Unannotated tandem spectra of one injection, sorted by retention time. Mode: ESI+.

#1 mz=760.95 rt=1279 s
<peaks>
(280.84,27)
(281.96,15)
(282.96,16)
(298.52,95)
(299.54,34)
(300.51,51)
(312.61,9)
(314.55,10)
(358.49,16)
(359.49,19)
(428.73,47)
(429.76,18)
(430.71,51)
(502.69,32)
(503.73,41)
(504.72,100)
(505.68,19)
(742.63,14)
</peaks>

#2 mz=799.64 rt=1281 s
<peaks>
(251.30,27)
(426.49,100)
(451.03,21)
(502.07,16)
(571.40,18)
(581.79,60)
(615.62,24)
(619.29,72)
(621.06,40)
(631.51,66)
(644.90,26)
(668.77,56)
(685.16,18)
(699.22,11)
(784.32,45)
(788.39,16)
</peaks>

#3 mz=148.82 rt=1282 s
<peaks>
(101.38,3)
(115.85,6)
(116.55,100)
(120.64,3)
(130.98,2)
(134.44,35)
(148.78,31)
</peaks>

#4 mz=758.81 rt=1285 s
<peaks>
(266.61,6)
(280.96,27)
(281.95,4)
(282.62,7)
(298.42,89)
(312.50,29)
(354.70,10)
(358.33,22)
(372.54,5)
(414.61,7)
(428.68,51)
(429.77,4)
(501.89,3)
(502.68,100)
(503.53,6)
(685.78,2)
(740.40,5)
(759.05,3)
</peaks>

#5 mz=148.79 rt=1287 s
<peaks>
(62.46,2)
(72.75,2)
(92.53,3)
(102.99,4)
(114.74,3)
(116.50,100)
(129.46,2)
(130.71,2)
(132.93,2)
(133.80,4)
(134.46,36)
(136.03,2)
(148.87,61)
</peaks>

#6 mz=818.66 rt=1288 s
<peaks>
(299.61,11)
(580.63,9)
(622.21,10)
(623.39,12)
(644.68,35)
(646.10,10)
(675.53,8)
(677.94,16)
(706.83,16)
(708.95,15)
(719.36,9)
(724.17,12)
(756.60,12)
(774.54,35)
(790.36,31)
(800.62,44)
(801.91,8)
(818.30,100)
</peaks>

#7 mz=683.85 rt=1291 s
<peaks>
(224.68,2)
(266.79,3)
(284.66,4)
(298.52,3)
(354.76,13)
(356.66,2)
(358.39,48)
(372.47,9)
(428.73,100)
(444.79,3)
(460.16,6)
(683.92,2)
</peaks>

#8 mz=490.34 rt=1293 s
<peaks>
(248.74,8)
(265.80,9)
(266.65,59)
(274.14,6)
(298.48,28)
(328.80,10)
(376.62,17)
(378.63,100)
(409.81,21)
(418.54,11)
(419.18,14)
(426.00,17)
(426.79,30)
(432.29,18)
(458.87,7)
(472.39,7)
(482.63,7)
(490.71,18)
</peaks>

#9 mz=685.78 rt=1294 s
<peaks>
(284.56,4)
(285.57,3)
(354.81,6)
(355.74,7)
(356.83,3)
(358.29,16)
(359.42,13)
(360.37,8)
(370.63,3)
(372.46,5)
(373.32,6)
(386.51,3)
(428.73,51)
(429.73,100)
(430.76,16)
(445.14,4)
(461.45,7)
(667.47,4)
</peaks>

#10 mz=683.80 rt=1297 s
<peaks>
(284.55,3)
(298.61,2)
(324.96,4)
(340.83,2)
(354.77,11)
(358.43,37)
(370.69,2)
(372.51,9)
(386.33,5)
(428.72,100)
(444.66,3)
(460.38,3)
</peaks>

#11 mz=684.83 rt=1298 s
<peaks>
(354.77,14)
(355.77,3)
(358.33,23)
(359.47,6)
(372.58,6)
(386.47,3)
(428.74,100)
(429.75,16)
(460.34,9)
(683.14,5)
</peaks>

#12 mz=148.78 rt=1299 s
<peaks>
(72.84,3)
(88.63,2)
(116.51,100)
(129.65,5)
(130.61,2)
(134.42,38)
(148.71,35)
</peaks>

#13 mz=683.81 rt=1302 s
<peaks>
(284.56,4)
(298.63,3)
(324.95,2)
(340.86,3)
(354.79,11)
(356.85,2)
(357.76,4)
(358.48,44)
(372.53,10)
(386.37,3)
(428.12,3)
(428.77,100)
(460.31,11)
</peaks>

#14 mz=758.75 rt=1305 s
<peaks>
(266.76,7)
(280.82,39)
(284.54,6)
(296.64,7)
(298.40,100)
(312.59,15)
(354.70,16)
(358.44,17)
(359.33,6)
(372.40,6)
(414.69,15)
(428.76,38)
(444.55,8)
(502.69,98)
(503.72,5)
(518.46,5)
(740.56,7)
(759.00,4)
</peaks>

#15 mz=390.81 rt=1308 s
<peaks>
(112.36,4)
(120.94,2)
(148.85,100)
(162.97,3)
(166.64,58)
(180.52,3)
(260.30,18)
(278.63,70)
(390.47,2)
</peaks>

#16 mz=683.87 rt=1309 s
<peaks>
(238.59,2)
(284.69,4)
(298.60,3)
(324.98,3)
(341.00,3)
(354.76,12)
(357.81,3)
(358.44,36)
(372.46,10)
(428.74,100)
(444.78,3)
(460.33,9)
</peaks>

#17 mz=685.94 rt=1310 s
<peaks>
(298.63,3)
(354.75,6)
(355.75,6)
(356.61,9)
(358.49,23)
(359.49,15)
(360.63,10)
(372.40,5)
(373.60,3)
(428.85,77)
(429.78,100)
(430.74,56)
(445.77,4)
(460.35,3)
(461.48,5)
(572.80,3)
(667.38,4)
(686.30,3)
</peaks>

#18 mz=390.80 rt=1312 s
<peaks>
(112.49,5)
(148.85,100)
(162.62,3)
(166.65,53)
(180.59,2)
(260.33,22)
(278.58,74)
</peaks>

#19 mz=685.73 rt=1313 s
<peaks>
(284.59,4)
(299.48,2)
(354.76,7)
(355.76,7)
(358.59,20)
(359.55,14)
(372.50,8)
(374.51,2)
(428.76,54)
(429.74,100)
(430.79,11)
(444.73,3)
(445.72,6)
(460.30,2)
(461.36,7)
(573.08,3)
(667.56,4)
(686.12,3)
</peaks>

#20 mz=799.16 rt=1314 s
<peaks>
(339.96,21)
(538.64,6)
(542.85,8)
(563.32,11)
(619.22,10)
(641.08,8)
(684.98,8)
(709.03,8)
(717.64,7)
(738.82,14)
(744.41,17)
(753.09,14)
(767.78,13)
(781.29,21)
(788.85,10)
(794.44,9)
(795.23,7)
(798.93,100)
</peaks>

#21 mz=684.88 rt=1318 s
<peaks>
(298.60,2)
(340.86,4)
(354.76,12)
(355.72,3)
(357.83,6)
(358.53,26)
(359.46,4)
(372.43,10)
(373.57,2)
(428.67,100)
(429.75,27)
(444.56,3)
(460.42,8)
(488.88,2)
(573.00,4)
(604.38,2)
(683.14,3)
(685.14,15)
</peaks>

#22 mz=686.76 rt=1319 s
<peaks>
(268.55,3)
(354.76,7)
(355.78,5)
(356.75,10)
(358.49,11)
(359.54,9)
(360.38,17)
(372.26,5)
(373.39,3)
(374.48,6)
(428.77,38)
(429.79,34)
(430.77,100)
(431.76,6)
(446.84,4)
(460.60,3)
(461.71,6)
(462.54,4)
</peaks>

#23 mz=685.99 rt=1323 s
<peaks>
(354.79,11)
(355.74,12)
(356.69,4)
(358.47,17)
(359.56,18)
(360.47,11)
(373.59,7)
(428.79,77)
(429.78,100)
(430.77,47)
(445.67,5)
(460.36,8)
(461.29,10)
(462.52,4)
(572.89,5)
(574.07,3)
(684.14,5)
(686.20,23)
</peaks>

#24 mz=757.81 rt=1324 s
<peaks>
(266.81,20)
(280.87,20)
(282.33,15)
(284.63,8)
(298.35,100)
(312.54,39)
(344.60,13)
(354.73,9)
(358.34,45)
(370.92,14)
(372.54,14)
(414.69,33)
(428.74,34)
(502.63,88)
(558.33,7)
(622.91,11)
(658.25,8)
(740.62,9)
</peaks>

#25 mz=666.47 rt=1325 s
<peaks>
(371.72,13)
(470.42,100)
(471.76,70)
(475.04,11)
(508.85,45)
(581.88,28)
(610.71,38)
(619.91,4)
(638.51,24)
(648.86,7)
(666.26,85)
</peaks>

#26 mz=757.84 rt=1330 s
<peaks>
(266.83,11)
(269.00,8)
(280.88,6)
(282.38,6)
(296.50,10)
(297.82,17)
(298.43,100)
(312.42,22)
(325.04,6)
(344.05,7)
(354.83,7)
(358.34,18)
(372.63,8)
(414.79,18)
(428.74,53)
(460.01,8)
(502.61,95)
(758.02,19)
</peaks>

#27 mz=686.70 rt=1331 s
<peaks>
(268.86,3)
(354.73,9)
(355.79,6)
(356.84,8)
(358.52,13)
(359.51,7)
(360.48,15)
(373.52,4)
(374.45,4)
(428.75,44)
(429.79,27)
(430.75,100)
(431.76,3)
(445.94,3)
(448.24,2)
(460.51,3)
(461.96,3)
(462.64,3)
</peaks>

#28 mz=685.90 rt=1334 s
<peaks>
(354.80,13)
(355.70,14)
(356.84,6)
(357.69,4)
(358.43,20)
(359.51,21)
(360.39,14)
(372.68,9)
(373.56,6)
(374.46,4)
(428.78,89)
(429.76,100)
(430.77,42)
(460.27,6)
(461.29,10)
(574.05,6)
(684.12,4)
(686.23,12)
</peaks>

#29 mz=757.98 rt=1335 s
<peaks>
(266.74,12)
(280.90,21)
(282.76,3)
(296.50,6)
(297.53,7)
(298.44,100)
(311.73,5)
(312.67,12)
(325.16,5)
(344.49,4)
(354.92,6)
(358.37,26)
(414.73,8)
(428.53,51)
(502.63,97)
(534.24,7)
(626.34,6)
(726.02,4)
</peaks>

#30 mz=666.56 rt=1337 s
<peaks>
(263.81,18)
(475.71,6)
(490.69,21)
(498.22,21)
(511.01,9)
(517.19,4)
(553.24,14)
(558.56,7)
(559.60,7)
(586.44,16)
(592.28,5)
(602.70,23)
(610.19,23)
(613.50,4)
(638.31,18)
(648.15,15)
(650.82,4)
(666.20,100)
</peaks>

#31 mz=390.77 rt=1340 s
<peaks>
(112.54,3)
(148.85,100)
(162.79,4)
(166.65,46)
(180.67,4)
(260.36,18)
(278.62,72)
</peaks>

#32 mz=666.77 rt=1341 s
<peaks>
(275.88,49)
(449.89,47)
(473.84,67)
(474.59,39)
(553.96,10)
(586.47,51)
(607.04,89)
(609.99,58)
(620.26,36)
(621.26,20)
(622.15,14)
(634.86,10)
(637.13,80)
(666.94,100)
</peaks>

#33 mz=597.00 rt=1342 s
<peaks>
(223.44,11)
(242.22,23)
(297.96,9)
(305.49,16)
(354.42,39)
(361.30,22)
(390.65,9)
(417.48,82)
(439.55,9)
(466.51,58)
(483.65,12)
(484.67,43)
(498.06,11)
(505.97,13)
(540.89,100)
(544.72,9)
(578.86,34)
(597.05,33)
</peaks>

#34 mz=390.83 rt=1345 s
<peaks>
(112.51,5)
(148.87,100)
(162.92,5)
(166.67,42)
(180.67,6)
(260.31,16)
(277.99,9)
(278.67,71)
</peaks>

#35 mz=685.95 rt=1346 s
<peaks>
(284.65,4)
(299.65,3)
(354.77,9)
(355.76,10)
(357.11,5)
(358.44,19)
(359.44,16)
(360.43,13)
(371.82,3)
(372.67,7)
(373.59,3)
(428.74,59)
(429.76,100)
(430.77,43)
(460.44,4)
(461.52,5)
(651.90,3)
(684.20,7)
</peaks>

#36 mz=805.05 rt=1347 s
<peaks>
(413.02,100)
(413.99,90)
(445.39,2)
(563.59,3)
(608.42,3)
(619.79,4)
(654.90,2)
(655.81,5)
(686.85,2)
(692.71,2)
(754.58,3)
(755.64,4)
(771.83,3)
(805.19,10)
</peaks>

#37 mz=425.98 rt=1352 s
<peaks>
(322.30,63)
(372.92,32)
(379.96,29)
(381.64,9)
(386.53,13)
(395.34,11)
(408.58,29)
(426.20,100)
</peaks>

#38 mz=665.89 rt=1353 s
<peaks>
(396.72,20)
(474.36,20)
(481.67,57)
(491.58,66)
(492.20,28)
(535.07,21)
(540.27,28)
(563.97,9)
(584.84,29)
(587.38,2)
(591.53,16)
(606.36,42)
(633.17,19)
(637.62,31)
(642.55,16)
(651.37,25)
(665.59,100)
</peaks>

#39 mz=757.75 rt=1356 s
<peaks>
(220.81,17)
(266.62,41)
(280.86,42)
(282.46,16)
(295.97,48)
(297.88,17)
(298.48,100)
(312.46,65)
(354.71,26)
(358.03,24)
(358.73,13)
(372.63,21)
(414.67,49)
(428.68,55)
(502.59,72)
(529.98,9)
(662.42,10)
(740.78,12)
</peaks>

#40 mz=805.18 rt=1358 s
<peaks>
(412.96,100)
(414.02,65)
(414.64,8)
(423.50,6)
(575.15,3)
(658.52,3)
(685.23,4)
(701.79,7)
(710.02,3)
(719.72,4)
(741.93,3)
(745.52,9)
(770.69,6)
(773.07,17)
(775.09,3)
(795.27,17)
(803.60,30)
(805.06,25)
</peaks>

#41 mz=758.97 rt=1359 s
<peaks>
(266.81,8)
(280.85,23)
(282.46,7)
(296.93,4)
(298.49,94)
(299.32,8)
(312.36,24)
(340.81,6)
(354.76,12)
(358.46,23)
(372.62,6)
(414.70,8)
(428.71,61)
(429.79,5)
(502.62,100)
(740.70,9)
(749.36,4)
(758.93,7)
</peaks>

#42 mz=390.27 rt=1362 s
<peaks>
(148.73,33)
(166.56,6)
(180.76,9)
(190.77,5)
(221.97,8)
(233.89,14)
(240.32,6)
(260.33,12)
(277.51,9)
(278.60,14)
(294.54,22)
(295.61,14)
(303.16,4)
(328.20,5)
(346.55,9)
(358.96,12)
(362.30,11)
(390.20,100)
</peaks>

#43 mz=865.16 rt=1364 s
<peaks>
(316.80,3)
(334.40,10)
(352.70,3)
(366.20,14)
(380.15,6)
(474.85,52)
(486.24,4)
(489.78,6)
(490.67,16)
(491.46,13)
(492.23,32)
(503.89,7)
(505.55,35)
(506.45,53)
(609.30,4)
(638.71,3)
(833.22,5)
(865.09,100)
</peaks>

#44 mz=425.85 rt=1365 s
<peaks>
(179.89,13)
(230.60,55)
(330.70,100)
(354.23,31)
(381.94,89)
(388.67,85)
(404.57,47)
(406.97,13)
(416.75,95)
(421.48,32)
(426.18,29)
</peaks>

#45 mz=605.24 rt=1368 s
<peaks>
(278.30,2)
(369.34,3)
(409.07,3)
(418.07,4)
(425.42,25)
(474.84,2)
(483.79,3)
(493.05,31)
(493.76,2)
(549.08,100)
(594.91,27)
(605.14,23)
</peaks>

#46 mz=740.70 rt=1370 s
<peaks>
(350.66,34)
(471.84,24)
(511.85,88)
(548.80,21)
(581.93,53)
(635.83,20)
(642.45,20)
(646.21,87)
(650.26,15)
(651.03,17)
(658.78,21)
(660.62,100)
(693.96,64)
(695.16,18)
(702.13,33)
(705.14,17)
(708.39,57)
(723.14,24)
</peaks>

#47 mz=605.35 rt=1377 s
<peaks>
(306.32,2)
(313.71,3)
(369.49,3)
(410.01,4)
(418.44,6)
(425.61,18)
(437.08,3)
(493.04,44)
(549.17,100)
(594.98,20)
(596.02,4)
(605.11,20)
</peaks>

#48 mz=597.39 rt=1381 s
<peaks>
(186.43,12)
(242.43,15)
(249.62,19)
(298.45,21)
(305.62,19)
(354.50,27)
(361.70,59)
(386.37,10)
(410.58,15)
(416.97,7)
(417.75,63)
(466.73,20)
(483.69,8)
(485.30,44)
(498.32,24)
(541.22,100)
(578.95,35)
(579.84,11)
</peaks>

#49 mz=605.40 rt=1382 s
<peaks>
(369.64,6)
(410.19,3)
(418.78,3)
(425.04,2)
(425.70,21)
(493.07,46)
(549.15,100)
(595.00,13)
(605.11,29)
</peaks>

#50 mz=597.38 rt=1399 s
<peaks>
(193.56,7)
(242.29,10)
(249.58,13)
(298.22,10)
(305.69,33)
(354.55,24)
(361.71,46)
(410.31,14)
(410.93,8)
(417.57,45)
(418.41,11)
(466.79,14)
(485.07,26)
(498.44,18)
(541.22,100)
(578.94,31)
(579.95,16)
(597.08,6)
</peaks>

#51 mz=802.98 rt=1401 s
<peaks>
(503.24,83)
(519.42,100)
(524.92,12)
(568.58,19)
(614.68,11)
(717.72,31)
(740.77,21)
</peaks>

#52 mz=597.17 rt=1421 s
<peaks>
(242.47,6)
(249.54,10)
(298.42,15)
(305.68,23)
(354.50,18)
(361.54,60)
(372.47,8)
(409.90,8)
(417.06,11)
(417.71,46)
(465.96,7)
(466.88,21)
(480.59,6)
(484.30,7)
(484.97,31)
(498.23,20)
(541.14,100)
(578.90,29)
</peaks>

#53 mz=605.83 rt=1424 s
<peaks>
(370.23,3)
(418.38,2)
(425.64,13)
(493.18,29)
(549.29,100)
(550.29,3)
(594.91,10)
(595.89,8)
</peaks>

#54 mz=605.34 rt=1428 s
<peaks>
(313.52,3)
(369.67,9)
(410.20,4)
(418.48,3)
(425.63,19)
(426.38,2)
(436.90,2)
(493.14,45)
(549.17,100)
(594.96,19)
(595.96,3)
(605.14,12)
</peaks>

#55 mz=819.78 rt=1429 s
<peaks>
(371.38,22)
(427.91,69)
(580.43,18)
(589.46,44)
(649.13,66)
(690.44,100)
(705.27,41)
(744.65,44)
(782.74,30)
(801.45,92)
(804.98,20)
</peaks>

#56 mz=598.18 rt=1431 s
<peaks>
(242.57,4)
(249.70,4)
(298.38,12)
(305.89,20)
(354.58,14)
(361.83,30)
(362.67,6)
(390.87,4)
(410.47,15)
(416.67,4)
(418.00,50)
(418.74,7)
(485.27,27)
(486.07,6)
(541.34,100)
(542.09,18)
(578.86,9)
(579.94,4)
</peaks>

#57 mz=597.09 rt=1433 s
<peaks>
(242.39,10)
(249.38,26)
(298.37,12)
(305.54,51)
(354.25,31)
(361.59,57)
(386.38,7)
(410.29,18)
(417.45,58)
(466.81,18)
(482.96,8)
(484.06,7)
(485.00,16)
(497.76,12)
(498.49,12)
(541.02,100)
(541.66,7)
(578.91,43)
</peaks>

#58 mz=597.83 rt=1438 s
<peaks>
(298.46,14)
(305.77,13)
(354.21,5)
(354.93,8)
(361.53,23)
(362.17,12)
(410.01,5)
(410.82,10)
(417.48,27)
(418.23,13)
(466.73,5)
(467.79,5)
(485.05,19)
(498.47,8)
(541.23,100)
(578.84,7)
(580.02,9)
(597.77,5)
</peaks>

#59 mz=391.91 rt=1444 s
<peaks>
(112.54,8)
(148.87,83)
(149.80,2)
(162.82,3)
(166.64,43)
(180.63,3)
(259.56,10)
(260.42,38)
(277.92,5)
(278.63,100)
</peaks>

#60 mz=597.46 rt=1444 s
<peaks>
(186.50,8)
(193.46,11)
(242.29,13)
(249.55,7)
(298.64,13)
(305.50,33)
(353.91,10)
(354.59,20)
(361.76,29)
(372.34,7)
(417.65,70)
(466.58,17)
(484.80,35)
(485.45,13)
(498.32,25)
(541.21,100)
(578.94,27)
(579.97,9)
</peaks>

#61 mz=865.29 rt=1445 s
<peaks>
(316.73,3)
(334.63,7)
(348.56,3)
(351.53,3)
(352.41,7)
(362.58,2)
(366.29,6)
(380.41,5)
(393.97,2)
(474.93,57)
(488.71,3)
(490.09,6)
(491.50,17)
(492.43,16)
(504.64,6)
(505.91,37)
(506.59,30)
(865.06,100)
</peaks>

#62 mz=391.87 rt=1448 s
<peaks>
(112.55,5)
(148.87,89)
(162.97,4)
(166.66,32)
(180.45,4)
(259.47,6)
(260.39,29)
(277.45,3)
(278.65,100)
</peaks>

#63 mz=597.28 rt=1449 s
<peaks>
(242.81,7)
(249.52,12)
(278.51,7)
(298.64,18)
(305.55,19)
(354.55,13)
(361.51,61)
(362.13,11)
(372.27,7)
(410.35,22)
(417.60,52)
(466.78,20)
(485.08,27)
(497.34,7)
(498.24,22)
(541.14,100)
(578.98,22)
(595.76,8)
</peaks>

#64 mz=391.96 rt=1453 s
<peaks>
(112.49,5)
(148.88,87)
(162.93,3)
(166.67,43)
(167.67,3)
(180.59,3)
(260.22,47)
(261.47,3)
(278.62,100)
(279.79,3)
</peaks>

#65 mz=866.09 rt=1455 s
<peaks>
(316.84,5)
(334.58,10)
(352.46,14)
(366.73,10)
(381.23,5)
(474.91,97)
(475.91,34)
(485.31,5)
(488.23,6)
(489.41,7)
(492.05,54)
(493.12,18)
(504.35,6)
(505.55,24)
(506.29,69)
(506.94,26)
(507.67,27)
(866.15,100)
</peaks>

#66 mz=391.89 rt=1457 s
<peaks>
(112.59,5)
(148.86,81)
(162.76,4)
(166.67,32)
(180.62,3)
(259.10,3)
(260.32,45)
(278.60,100)
(279.71,2)
</peaks>

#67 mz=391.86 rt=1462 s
<peaks>
(112.38,6)
(148.20,2)
(148.85,81)
(166.64,40)
(180.60,3)
(259.58,6)
(260.41,30)
(278.64,100)
</peaks>

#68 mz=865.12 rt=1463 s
<peaks>
(308.44,3)
(316.80,4)
(334.53,17)
(348.54,3)
(352.29,12)
(362.75,4)
(366.32,8)
(380.51,3)
(394.51,3)
(474.92,66)
(486.14,3)
(490.20,10)
(491.07,5)
(492.03,29)
(504.10,4)
(505.07,13)
(506.29,100)
(865.06,79)
</peaks>

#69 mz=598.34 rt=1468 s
<peaks>
(177.52,3)
(249.56,4)
(298.77,5)
(305.97,7)
(354.30,8)
(355.24,7)
(361.91,26)
(362.58,7)
(410.83,5)
(417.02,5)
(418.05,35)
(485.19,13)
(486.07,11)
(499.35,4)
(541.51,100)
(542.14,22)
(578.84,6)
(580.11,10)
</peaks>

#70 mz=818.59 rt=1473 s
<peaks>
(425.67,33)
(496.06,13)
(594.18,16)
(622.12,54)
(637.10,100)
(697.28,36)
(716.88,34)
(786.10,30)
(791.16,36)
(801.63,67)
(803.23,29)
(818.66,36)
</peaks>

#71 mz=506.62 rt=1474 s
<peaks>
(189.63,14)
(197.67,25)
(282.94,29)
(305.61,45)
(378.27,29)
(379.59,16)
(381.58,14)
(387.13,14)
(390.76,55)
(393.26,16)
(394.49,54)
(417.36,33)
(438.54,36)
(441.29,31)
(442.47,33)
(449.44,100)
(485.21,19)
(506.90,25)
</peaks>

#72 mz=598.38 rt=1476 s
<peaks>
(186.89,4)
(249.49,4)
(298.40,7)
(306.00,9)
(354.77,8)
(361.68,15)
(362.43,12)
(410.35,5)
(411.19,6)
(418.11,53)
(467.75,4)
(485.38,21)
(486.09,5)
(498.30,5)
(541.56,100)
(542.20,19)
(579.17,6)
(598.19,12)
</peaks>

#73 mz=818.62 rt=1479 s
<peaks>
(491.65,6)
(538.65,11)
(568.17,13)
(612.17,21)
(622.46,62)
(637.78,29)
(660.10,6)
(670.72,10)
(736.49,33)
(771.98,11)
(775.31,8)
(782.14,6)
(788.89,32)
(818.95,100)
</peaks>

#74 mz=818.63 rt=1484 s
<peaks>
(494.06,54)
(615.51,65)
(622.57,25)
(623.34,46)
(672.72,100)
(683.72,33)
(690.12,14)
(743.27,58)
(753.92,37)
(759.52,12)
(785.96,21)
(805.13,20)
(817.01,42)
</peaks>

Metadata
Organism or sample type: Pseudomonas aeruginosa
MS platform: LCQ Advantage
Sample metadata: strain: PA14; treatment: untreated
Study: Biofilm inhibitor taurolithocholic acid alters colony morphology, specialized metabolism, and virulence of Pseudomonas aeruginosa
